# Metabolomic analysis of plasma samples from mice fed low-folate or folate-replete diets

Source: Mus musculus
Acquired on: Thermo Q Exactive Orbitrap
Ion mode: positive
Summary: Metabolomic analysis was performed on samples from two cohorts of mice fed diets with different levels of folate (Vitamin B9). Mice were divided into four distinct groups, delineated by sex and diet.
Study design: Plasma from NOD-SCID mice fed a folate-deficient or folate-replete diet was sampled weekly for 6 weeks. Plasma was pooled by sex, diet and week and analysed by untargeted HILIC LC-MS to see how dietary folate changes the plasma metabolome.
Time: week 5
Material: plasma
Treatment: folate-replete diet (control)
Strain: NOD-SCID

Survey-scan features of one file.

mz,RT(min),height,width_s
781.610,9.37,5.5e5,16
130.089,9.37,5.1e5,12
147.123,9.37,4.3e5,10
130.056,9.37,4.2e5,13
358.164,9.37,3.9e5,15
147.084,9.37,3.8e5,8
202.180,9.37,3.1e5,83
158.154,9.37,3.1e5,105
759.155,9.37,3.0e5,8
873.428,9.37,2.7e5,9
177.123,9.37,2.3e5,7
685.357,9.37,2.1e5,12
311.123,9.39,4.5e5,12
782.727,9.39,4.1e5,9
741.337,9.39,3.9e5,12
742.188,9.41,6.0e5,9
190.119,9.41,5.9e5,15
743.491,9.41,4.7e5,8
653.649,9.41,3.3e5,18
365.207,9.41,2.1e5,83
674.943,9.43,4.8e5,25
523.048,9.43,4.7e5,9
787.861,9.43,4.7e5,11
788.611,9.43,4.6e5,13
398.033,9.43,4.5e5,12
420.015,9.43,3.6e5,12
742.735,9.43,2.9e5,8
173.092,9.43,2.6e5,8
484.106,9.43,2.3e5,14
251.036,9.45,5.1e5,9
744.390,9.45,4.6e5,6
743.842,9.45,4.4e5,16
750.344,9.45,3.9e5,7
711.058,9.45,3.4e5,7
706.796,9.47,3.5e5,9
773.073,9.47,3.5e5,8
743.992,9.47,3.3e5,11
716.191,9.47,3.3e5,7
325.113,9.47,3.2e5,11
127.039,9.47,2.4e5,9
184.073,9.47,1.5e5,7
646.777,9.49,3.8e5,16
711.012,9.49,3.8e5,11
163.060,9.49,1.4e5,7
706.892,9.51,4.2e5,5
675.400,9.51,2.7e5,11
87.055,9.51,2.5e5,11
273.018,9.51,2.4e5,8
108.011,9.51,2.0e5,11
212.177,9.51,1.8e5,75
750.198,9.53,5.1e5,8
676.037,9.53,3.2e5,14
145.050,9.53,3.1e5,12
806.566,9.53,1.8e5,14
744.341,9.55,3.7e5,5
784.580,9.55,2.8e5,25
295.095,9.55,2.5e5,9
783.567,9.55,2.0e5,7
219.134,9.55,2.0e5,14
743.789,9.56,3.4e5,9
743.690,9.58,4.7e5,13
744.870,9.58,4.3e5,20
742.140,9.58,3.0e5,14
226.116,9.58,2.5e5,11
919.544,9.58,2.4e5,9
242.125,9.60,1.4e5,9
750.296,9.62,5.1e5,15
680.054,9.62,4.8e5,6
708.181,9.62,4.2e5,13
86.060,9.62,2.5e5,83
190.071,9.62,1.4e5,7
750.438,9.64,2.6e5,13
873.528,9.64,2.1e5,6
743.742,9.66,4.1e5,15
743.589,9.66,3.6e5,8
683.404,9.66,2.4e5,8
871.839,9.66,2.0e5,8
742.388,9.68,2.3e5,11
681.993,9.68,1.9e5,13
207.124,9.68,1.7e5,19
711.238,9.68,1.7e5,7
823.066,9.70,4.2e5,17
781.611,9.70,4.0e5,25
646.819,9.70,3.3e5,17
651.552,9.70,2.8e5,7
708.516,9.70,2.8e5,19
445.165,9.70,2.1e5,22
241.079,9.72,2.7e5,7
787.962,9.72,2.1e5,14
139.050,9.72,1.5e5,11
126.103,9.74,6.0e5,82
710.740,9.74,5.7e5,12
204.134,9.74,4.1e5,22
212.085,9.74,4.0e5,24
228.196,9.74,3.3e5,259
680.143,9.74,2.7e5,8
787.914,9.74,2.5e5,9
405.199,9.74,2.3e5,22
212.109,9.74,1.8e5,15
399.144,9.76,6.0e5,14
898.917,9.76,4.4e5,21
606.942,9.76,4.3e5,12
236.073,9.76,3.0e5,32
193.095,9.76,2.4e5,19
400.244,9.76,1.8e5,18
313.176,9.76,1.6e5,18
252.048,9.76,1.4e5,9
175.071,9.78,5.6e5,11
76.039,9.78,4.5e5,11
674.809,9.78,3.8e5,9
868.625,9.78,3.4e5,28
245.161,9.78,2.9e5,30
968.697,9.78,2.5e5,8
853.369,9.78,2.4e5,9
834.600,9.78,2.3e5,11
288.075,9.78,2.1e5,9
110.057,9.80,5.8e5,11
150.014,9.80,5.0e5,12
194.085,9.80,3.9e5,155
803.289,9.80,3.1e5,14
750.441,9.80,2.6e5,9
743.839,9.80,2.6e5,24
873.627,9.80,2.5e5,14
157.084,9.80,2.3e5,27
715.709,9.80,1.9e5,6
329.149,9.80,1.8e5,5
88.039,9.82,4.0e5,12
899.418,9.82,3.9e5,18
714.231,9.82,1.9e5,7
868.677,9.84,4.6e5,8
711.013,9.84,4.6e5,11
853.433,9.84,2.6e5,13
750.393,9.86,5.6e5,13
743.591,9.86,5.1e5,7
750.296,9.86,3.8e5,7
784.810,9.86,3.7e5,9
826.270,9.86,2.1e5,13
150.027,9.86,1.8e5,69
646.776,9.88,4.0e5,20
651.719,9.88,3.5e5,17
868.457,9.88,3.5e5,12
787.664,9.88,2.9e5,13
168.138,9.88,2.4e5,85
135.107,9.88,2.2e5,30
137.106,9.88,2.1e5,76
652.431,9.88,2.1e5,9
89.055,9.88,1.9e5,7
212.013,9.88,1.5e5,42
781.763,9.90,6.3e5,19
149.057,9.90,4.6e5,11
706.992,9.90,2.7e5,14
743.891,9.90,2.4e5,17
199.082,9.90,1.7e5,7
679.925,9.92,5.1e5,12
160.074,9.92,4.4e5,13
130.098,9.92,4.1e5,12
387.191,9.92,3.8e5,12
165.114,9.92,3.4e5,119
373.180,9.92,3.2e5,7
714.421,9.92,3.0e5,14
131.047,9.92,2.6e5,6
192.024,9.92,2.4e5,9
142.050,9.92,2.3e5,8
685.314,9.92,1.6e5,11
679.967,9.94,6.2e5,9
249.108,9.94,6.1e5,11
70.065,9.94,5.6e5,13
181.059,9.94,2.4e5,7
158.093,9.94,1.9e5,9
216.057,9.94,1.7e5,7
141.066,9.96,5.2e5,14
177.101,9.96,4.5e5,12
200.103,9.96,3.7e5,13
788.611,9.96,3.5e5,49
791.270,9.96,3.0e5,14
409.172,9.96,2.5e5,8
710.920,9.98,5.8e5,12
114.055,9.98,5.2e5,14
708.277,9.98,5.0e5,25
133.097,9.98,4.8e5,14
706.893,9.98,4.1e5,36
680.010,9.98,3.9e5,11
212.087,9.98,3.1e5,14
676.037,9.98,3.0e5,14
646.819,9.98,2.3e5,11
90.063,9.98,2.1e5,71
248.170,9.98,1.9e5,78
254.080,9.98,1.9e5,7
155.107,10.00,3.5e5,149
176.095,10.00,3.2e5,14
853.494,10.00,3.1e5,13
130.159,10.00,2.2e5,72
285.119,10.02,3.1e5,11
742.136,10.02,2.7e5,11
708.372,10.02,1.9e5,7
186.124,10.02,1.8e5,64
743.791,10.04,3.8e5,39
781.197,10.04,2.7e5,9
781.250,10.04,2.3e5,14
357.122,10.04,2.1e5,11
822.856,10.06,5.6e5,6
711.012,10.06,2.9e5,15
708.324,10.08,5.0e5,14
781.563,10.08,3.2e5,7
782.673,10.08,2.6e5,12
184.058,10.08,2.5e5,8
136.022,10.08,1.7e5,56
98.060,10.08,1.4e5,8
744.870,10.10,3.4e5,26
868.568,10.10,2.6e5,21
183.019,10.10,2.3e5,8
111.055,10.10,1.5e5,34
139.055,10.12,5.8e5,11
235.913,10.12,4.7e5,93
803.348,10.12,3.5e5,20
680.097,10.12,2.7e5,12
74.096,10.12,2.6e5,17
134.045,10.12,2.5e5,8
135.107,10.12,1.9e5,26
92.046,10.12,1.7e5,5
782.110,10.14,1.9e5,6
614.180,10.14,1.8e5,34
216.985,10.14,1.7e5,7
205.086,10.14,1.6e5,10
784.708,10.14,1.5e5,7
123.964,10.14,1.5e5,32
311.095,10.14,1.3e5,7
676.082,10.16,3.4e5,13
868.457,10.16,2.9e5,20
195.003,10.16,2.4e5,10
822.699,10.16,2.2e5,24
98.984,10.16,1.7e5,10
313.176,10.16,1.6e5,27
243.109,10.18,5.1e5,12
173.021,10.18,2.0e5,8
109.101,10.20,2.0e5,74
87.044,10.20,1.2e5,10
710.967,10.22,4.9e5,6
676.263,10.22,4.6e5,6
139.050,10.22,1.7e5,36
968.584,10.22,1.6e5,10
708.230,10.24,4.1e5,27
803.408,10.24,2.9e5,12
743.590,10.24,2.8e5,26
759.300,10.24,2.6e5,17
121.966,10.24,2.4e5,74
826.215,10.24,2.3e5,17
144.928,10.24,2.0e5,32
653.518,10.24,2.0e5,13
781.660,10.26,5.8e5,5
716.286,10.26,3.9e5,12
680.054,10.26,3.0e5,53
118.094,10.26,1.6e5,32
806.567,10.26,1.4e5,6
241.155,10.26,1.4e5,26
683.269,10.28,3.7e5,11
708.183,10.28,3.1e5,17
750.391,10.28,2.8e5,14
708.135,10.28,2.0e5,8
674.989,10.28,2.0e5,10
382.877,10.28,1.7e5,34
128.954,10.30,5.8e5,52
823.119,10.30,3.7e5,17
823.011,10.30,3.6e5,8
742.288,10.30,3.3e5,10
314.075,10.30,1.7e5,8
263.160,10.30,1.7e5,20
146.027,10.32,2.7e5,14
676.310,10.32,2.4e5,29
752.392,10.32,1.7e5,10
227.064,10.32,1.1e5,8
90.091,10.36,6.0e5,29
822.801,10.36,4.3e5,15
708.419,10.36,2.8e5,24
706.273,10.36,1.7e5,11
327.127,10.36,1.6e5,6
104.103,10.36,1.4e5,6
216.015,10.36,1.3e5,7
192.033,10.38,4.9e5,14
803.466,10.38,2.1e5,12
784.583,10.38,1.9e5,42
120.066,10.38,1.5e5,32
212.082,10.38,1.5e5,25
646.646,10.39,2.1e5,8
245.113,10.41,4.0e5,11
157.084,10.41,2.8e5,52
646.775,10.41,2.6e5,15
834.601,10.41,2.5e5,24
742.039,10.41,2.5e5,12
176.067,10.41,2.4e5,10
135.107,10.41,2.0e5,15
135.097,10.41,1.9e5,10
208.191,10.41,1.4e5,32
74.060,10.41,1.2e5,19
233.915,10.43,5.6e5,82
750.201,10.43,3.5e5,13
123.040,10.43,3.3e5,103
803.286,10.43,2.9e5,12
680.011,10.43,2.9e5,5
758.883,10.43,1.9e5,10
332.156,10.43,1.7e5,8
400.887,10.43,1.7e5,31
162.998,10.43,1.4e5,7
750.249,10.45,3.5e5,15
405.199,10.45,3.2e5,51
674.807,10.45,2.5e5,18
445.165,10.45,1.9e5,40
400.244,10.45,1.9e5,43
716.059,10.45,1.8e5,11
868.402,10.45,1.8e5,11
156.138,10.45,1.2e5,14
152.047,10.47,3.0e5,111
744.487,10.49,5.7e5,5
236.073,10.49,3.3e5,51
781.661,10.51,3.1e5,11
744.441,10.51,2.6e5,17
391.960,10.51,1.7e5,36
759.081,10.51,1.6e5,11
193.095,10.53,2.3e5,42
759.302,10.55,2.6e5,10
823.068,10.55,2.4e5,20
781.616,10.55,2.0e5,12
172.116,10.55,1.9e5,78
257.149,10.55,1.8e5,70
261.121,10.55,1.8e5,34
309.165,10.57,2.3e5,11
703.573,10.57,1.3e5,11
710.877,10.59,3.0e5,12
822.906,10.61,4.8e5,13
262.140,10.61,4.4e5,13
263.013,10.63,6.0e5,13
759.415,10.63,2.2e5,11
267.020,10.63,1.9e5,7
232.141,10.63,1.6e5,7
252.049,10.65,1.8e5,43
245.038,10.67,4.1e5,13
352.909,10.67,1.5e5,19
190.993,10.69,4.3e5,11
708.372,10.69,2.6e5,19
811.603,10.71,1.6e5,15
262.103,10.73,3.0e5,11
212.087,10.73,2.7e5,28
298.137,10.75,2.7e5,8
147.113,10.77,1.9e5,6
822.799,10.79,3.7e5,8
277.159,10.81,3.0e5,11
735.773,10.81,2.8e5,11
135.107,10.81,1.7e5,17
223.075,10.93,4.2e5,11
717.064,10.93,3.8e5,8
743.636,10.93,3.0e5,12
203.053,10.95,2.8e5,8
811.601,10.95,2.3e5,12
698.142,10.99,2.6e5,9
142.948,11.01,5.0e5,48
776.512,11.01,5.0e5,15
176.962,11.03,2.8e5,18
755.722,11.03,2.6e5,9
710.739,11.05,3.4e5,9
755.553,11.07,4.9e5,15
822.365,11.07,3.6e5,9
822.452,11.07,2.8e5,9
212.105,11.07,2.5e5,8
755.797,11.09,4.7e5,11
788.610,11.09,3.3e5,69
776.098,11.11,4.6e5,7
755.163,11.13,6.0e5,12
735.694,11.13,4.8e5,18
798.757,11.14,5.4e5,15
753.664,11.14,4.3e5,11
798.697,11.18,6.2e5,8
735.777,11.18,4.7e5,8
233.161,11.18,3.9e5,18
218.150,11.18,2.8e5,7
337.171,11.20,4.0e5,11
735.322,11.20,3.4e5,12
776.456,11.20,3.0e5,11
164.930,11.20,2.8e5,61
738.016,11.20,2.6e5,9
798.787,11.22,4.1e5,6
309.165,11.24,3.8e5,11
798.036,11.26,2.3e5,8
165.114,11.26,1.9e5,18
776.591,11.30,4.7e5,13
734.494,11.30,4.1e5,12
716.936,11.32,6.3e5,6
175.144,11.32,4.0e5,17
798.841,11.34,6.4e5,5
291.130,11.34,6.3e5,11
234.145,11.34,4.2e5,20
735.616,11.34,4.1e5,15
753.925,11.34,2.2e5,11
776.648,11.36,4.1e5,12
803.470,11.36,2.5e5,7
194.118,11.38,2.6e5,126
755.741,11.40,5.3e5,8
716.909,11.40,2.5e5,7
254.161,11.42,6.2e5,27
220.925,11.42,2.9e5,80
734.221,11.44,3.1e5,11
